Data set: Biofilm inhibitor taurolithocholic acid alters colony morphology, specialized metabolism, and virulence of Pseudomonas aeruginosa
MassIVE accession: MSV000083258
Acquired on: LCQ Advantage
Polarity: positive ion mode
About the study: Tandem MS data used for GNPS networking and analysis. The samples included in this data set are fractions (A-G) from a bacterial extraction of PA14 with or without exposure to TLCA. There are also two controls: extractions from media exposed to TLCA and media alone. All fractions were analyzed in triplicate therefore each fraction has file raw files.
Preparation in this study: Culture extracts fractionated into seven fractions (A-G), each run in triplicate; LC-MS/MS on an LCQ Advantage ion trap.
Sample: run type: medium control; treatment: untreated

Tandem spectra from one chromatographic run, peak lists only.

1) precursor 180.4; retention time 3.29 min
[91.8,17]
[104.5,8]
[105.5,8]
[122.7,15]
[134.8,15]
[136.6,5]
[146.5,28]
[147.6,26]
[148.5,10]
[149.5,67]
[162.1,10]
[162.7,100]
[165.5,41]
[166.3,15]
[180.7,44]

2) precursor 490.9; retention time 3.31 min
[248.6,11]
[266.6,53]
[294.8,8]
[378.7,100]
[390.1,6]
[396.0,5]
[409.5,9]
[490.9,5]

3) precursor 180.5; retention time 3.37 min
[106.3,21]
[110.3,11]
[122.9,18]
[134.7,4]
[136.6,25]
[147.9,8]
[148.6,20]
[149.6,52]
[152.6,51]
[161.9,13]
[162.7,100]
[165.5,56]
[180.4,43]

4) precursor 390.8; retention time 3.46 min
[148.9,100]
[166.6,43]
[260.3,25]
[278.6,92]

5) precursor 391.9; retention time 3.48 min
[112.4,4]
[148.9,100]
[166.6,47]
[260.3,29]
[278.6,83]
[279.7,9]

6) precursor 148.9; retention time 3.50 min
[44.9,9]
[72.7,8]
[101.8,6]
[116.5,100]
[129.5,13]
[134.4,45]
[139.6,6]
[141.6,10]
[146.8,14]
[148.8,34]

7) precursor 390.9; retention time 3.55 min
[148.9,100]
[166.7,51]
[260.3,20]
[278.7,66]

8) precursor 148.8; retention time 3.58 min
[70.5,4]
[101.7,26]
[116.5,100]
[120.8,4]
[129.7,11]
[130.5,24]
[134.3,36]
[148.7,40]

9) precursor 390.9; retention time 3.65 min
[148.9,100]
[166.6,53]
[260.4,21]
[278.6,69]

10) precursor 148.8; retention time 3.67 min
[72.6,13]
[92.6,5]
[102.9,5]
[116.6,100]
[119.4,5]
[120.4,12]
[129.8,10]
[134.5,33]
[148.8,40]

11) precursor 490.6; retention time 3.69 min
[265.0,30]
[266.6,49]
[280.7,5]
[364.4,26]
[377.8,25]
[378.7,100]
[400.6,15]
[407.6,12]
[410.1,18]
[419.3,7]
[454.4,25]
[460.7,14]
[472.3,32]
[484.3,16]

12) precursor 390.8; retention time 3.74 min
[148.9,100]
[166.6,53]
[259.8,6]
[260.5,14]
[278.6,80]

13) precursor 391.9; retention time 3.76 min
[112.6,6]
[148.9,100]
[166.6,63]
[260.3,44]
[278.1,15]
[278.7,94]

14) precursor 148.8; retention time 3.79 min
[58.1,5]
[116.4,100]
[121.0,5]
[129.8,19]
[130.7,12]
[133.6,12]
[134.4,74]
[138.5,14]
[148.9,33]

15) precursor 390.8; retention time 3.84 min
[148.9,100]
[166.6,42]
[260.3,14]
[278.7,59]

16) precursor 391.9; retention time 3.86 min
[148.9,100]
[149.8,5]
[166.7,33]
[260.4,36]
[277.9,7]
[278.6,90]

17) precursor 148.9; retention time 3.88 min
[72.7,4]
[102.9,11]
[106.8,13]
[116.4,100]
[129.5,11]
[134.4,31]
[148.6,43]

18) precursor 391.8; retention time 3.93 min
[112.3,8]
[148.9,100]
[166.6,50]
[259.0,4]
[260.4,34]
[278.7,85]

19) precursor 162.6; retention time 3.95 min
[88.7,25]
[90.8,9]
[104.8,30]
[105.9,3]
[106.7,55]
[116.6,29]
[118.5,32]
[129.6,26]
[130.6,49]
[131.6,35]
[134.6,39]
[144.5,39]
[147.5,12]
[148.4,32]
[162.8,100]

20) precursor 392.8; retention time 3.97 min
[148.9,100]
[149.9,87]
[150.8,4]
[166.6,48]
[167.6,26]
[260.0,28]
[261.4,32]
[277.2,4]
[278.6,87]
[279.7,81]
[280.8,9]
[346.9,5]
[369.3,4]
[374.6,6]

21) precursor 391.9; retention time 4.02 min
[148.9,97]
[166.7,47]
[260.4,32]
[278.6,100]

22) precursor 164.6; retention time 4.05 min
[101.4,7]
[104.6,33]
[107.6,9]
[117.4,6]
[119.7,13]
[120.6,9]
[131.5,80]
[132.6,100]
[133.5,51]
[147.0,42]
[149.5,62]
[150.4,96]
[151.4,5]
[165.0,28]

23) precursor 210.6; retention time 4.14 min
[148.8,97]
[150.2,12]
[152.9,44]
[164.8,20]
[166.9,27]
[177.5,71]
[182.7,12]
[189.5,38]
[195.0,100]
[210.8,60]

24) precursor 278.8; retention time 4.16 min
[112.5,11]
[148.8,61]
[162.9,9]
[166.6,73]
[176.9,5]
[202.7,16]
[204.5,100]
[217.2,7]
[234.8,5]
[252.0,8]
[255.8,17]
[264.4,16]
[269.4,11]

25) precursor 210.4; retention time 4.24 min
[69.2,36]
[98.5,10]
[122.7,6]
[126.7,21]
[134.3,13]
[135.0,11]
[136.3,37]
[148.7,24]
[154.7,10]
[164.8,14]
[167.2,31]
[177.5,71]
[183.0,9]
[183.7,4]
[187.0,29]
[192.0,15]
[192.9,8]
[195.1,60]
[196.4,39]
[199.7,9]
[202.2,14]
[210.0,100]

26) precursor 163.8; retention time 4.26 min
[88.3,4]
[89.7,5]
[99.9,19]
[100.6,5]
[103.2,11]
[106.5,63]
[107.6,5]
[114.6,7]
[117.7,20]
[119.0,22]
[119.8,8]
[120.5,13]
[130.5,17]
[131.7,49]
[133.5,79]
[144.8,6]
[149.6,100]
[163.6,29]

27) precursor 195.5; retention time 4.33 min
[133.5,6]
[134.6,16]
[150.6,12]
[162.5,40]
[163.6,100]
[176.3,8]
[180.2,16]
[181.6,56]

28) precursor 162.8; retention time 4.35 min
[70.5,15]
[88.7,15]
[90.6,10]
[99.8,5]
[100.5,6]
[104.9,22]
[106.7,11]
[111.9,5]
[118.8,47]
[123.5,3]
[130.1,18]
[130.8,34]
[131.7,13]
[134.4,16]
[136.5,11]
[144.8,13]
[148.3,63]
[162.8,100]

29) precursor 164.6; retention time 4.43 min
[104.7,10]
[117.6,16]
[120.7,10]
[131.6,12]
[132.7,100]
[133.7,25]
[136.7,5]
[146.8,9]
[147.8,6]
[149.5,17]
[150.5,53]
[164.7,20]

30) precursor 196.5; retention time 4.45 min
[163.6,100]
[178.8,14]
[181.5,35]

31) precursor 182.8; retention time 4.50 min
[126.6,14]
[154.1,5]
[154.7,100]
[182.7,12]

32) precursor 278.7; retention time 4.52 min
[148.9,50]
[166.5,38]
[174.6,7]
[204.5,100]
[207.6,13]
[250.7,13]
[259.9,8]
[260.8,43]
[264.3,67]
[278.9,4]

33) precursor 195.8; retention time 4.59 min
[163.5,100]
[180.6,10]
[181.4,36]

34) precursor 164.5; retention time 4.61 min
[89.7,14]
[104.6,23]
[105.6,5]
[106.7,6]
[118.1,9]
[120.6,18]
[126.0,4]
[131.5,61]
[132.6,100]
[133.6,23]
[134.5,5]
[135.7,7]
[149.6,39]
[150.4,84]
[152.4,4]
[164.9,32]

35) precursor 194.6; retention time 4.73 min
[148.8,5]
[161.6,65]
[162.6,6]
[166.2,5]
[172.8,19]
[175.2,8]
[177.2,6]
[178.9,12]
[179.5,100]
[180.6,9]
[194.3,26]

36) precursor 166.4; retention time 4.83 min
[74.7,36]
[104.8,74]
[106.3,16]
[114.7,8]
[119.7,7]
[121.0,33]
[133.9,5]
[138.7,26]
[146.8,16]
[148.7,100]
[149.3,8]
[150.8,14]
[152.6,51]

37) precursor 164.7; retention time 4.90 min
[104.6,15]
[120.6,15]
[131.6,10]
[132.6,100]
[133.6,6]
[149.9,21]
[150.6,28]
[164.5,15]

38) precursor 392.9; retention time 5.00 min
[112.6,7]
[148.2,5]
[148.9,97]
[150.0,76]
[150.6,5]
[166.6,51]
[167.7,37]
[259.9,13]
[260.7,25]
[261.6,15]
[277.3,8]
[278.6,64]
[279.7,100]
[280.6,19]
[302.4,4]

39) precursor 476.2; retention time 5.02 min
[335.4,31]
[352.0,13]
[362.9,5]
[363.7,100]
[369.0,16]
[378.8,15]
[408.2,17]
[447.1,17]
[458.0,14]
[458.8,6]

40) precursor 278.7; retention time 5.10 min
[148.7,76]
[166.6,34]
[178.4,9]
[204.4,100]
[218.7,7]
[221.1,11]
[232.5,10]
[237.0,14]
[242.2,7]
[243.1,4]
[250.9,6]
[259.8,29]
[260.6,23]
[264.4,11]
[278.4,7]

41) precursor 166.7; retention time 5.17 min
[80.7,15]
[92.5,14]
[96.5,27]
[104.7,72]
[119.7,11]
[121.0,6]
[131.0,13]
[133.4,13]
[134.6,56]
[148.7,98]
[150.9,11]
[152.5,100]
[166.9,22]

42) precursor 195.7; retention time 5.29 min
[116.5,6]
[120.7,5]
[150.9,7]
[162.6,26]
[163.6,100]
[166.8,11]
[176.8,12]
[180.1,14]
[181.4,37]
[195.7,8]

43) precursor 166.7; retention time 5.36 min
[92.6,5]
[104.7,34]
[119.9,54]
[120.6,16]
[122.6,5]
[124.5,11]
[133.2,48]
[134.5,20]
[148.5,100]
[149.1,33]
[150.4,8]
[151.5,24]
[152.4,65]
[166.8,51]

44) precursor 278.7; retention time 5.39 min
[148.9,78]
[162.7,8]
[166.6,72]
[204.6,100]
[218.6,7]
[234.4,13]
[235.0,9]
[246.6,16]
[248.4,41]
[256.4,14]
[259.6,13]
[260.6,4]
[261.7,15]
[264.0,43]
[278.8,21]

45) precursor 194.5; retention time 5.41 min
[133.0,11]
[150.8,16]
[161.7,82]
[166.9,30]
[175.9,11]
[176.6,17]
[179.4,100]
[180.2,13]
[184.5,11]

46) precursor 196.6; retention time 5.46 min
[123.1,5]
[163.6,100]
[164.7,11]
[178.7,12]
[179.6,4]
[181.3,39]
[182.4,12]
[196.7,14]

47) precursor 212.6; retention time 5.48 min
[101.0,43]
[126.5,11]
[134.6,14]
[137.5,11]
[138.9,38]
[149.5,5]
[152.3,18]
[154.6,24]
[156.8,9]
[160.7,23]
[170.8,19]
[179.5,5]
[180.5,12]
[193.9,6]
[194.8,100]
[197.8,12]
[203.3,22]
[212.9,41]

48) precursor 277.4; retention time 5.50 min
[128.8,53]
[214.7,11]
[221.1,71]
[229.7,30]
[230.7,27]
[248.4,10]
[249.8,13]
[259.4,100]
[262.7,28]
[263.9,46]
[265.6,27]
[266.8,82]
[277.6,36]

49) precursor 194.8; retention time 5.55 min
[147.7,9]
[149.0,7]
[161.7,62]
[162.6,46]
[176.5,15]
[179.5,100]
[180.2,5]
[185.9,7]

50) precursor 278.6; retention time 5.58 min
[120.3,11]
[148.8,31]
[166.6,13]
[188.8,31]
[194.5,5]
[204.5,100]
[216.2,7]
[217.8,9]
[219.3,13]
[222.9,11]
[232.7,37]
[243.6,15]
[249.0,22]
[260.9,8]
[264.3,20]
[278.5,4]

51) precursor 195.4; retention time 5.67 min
[88.8,6]
[96.9,9]
[104.9,13]
[124.2,9]
[162.6,100]
[163.6,38]
[170.5,5]
[177.0,49]
[177.7,14]
[180.2,85]
[180.9,7]
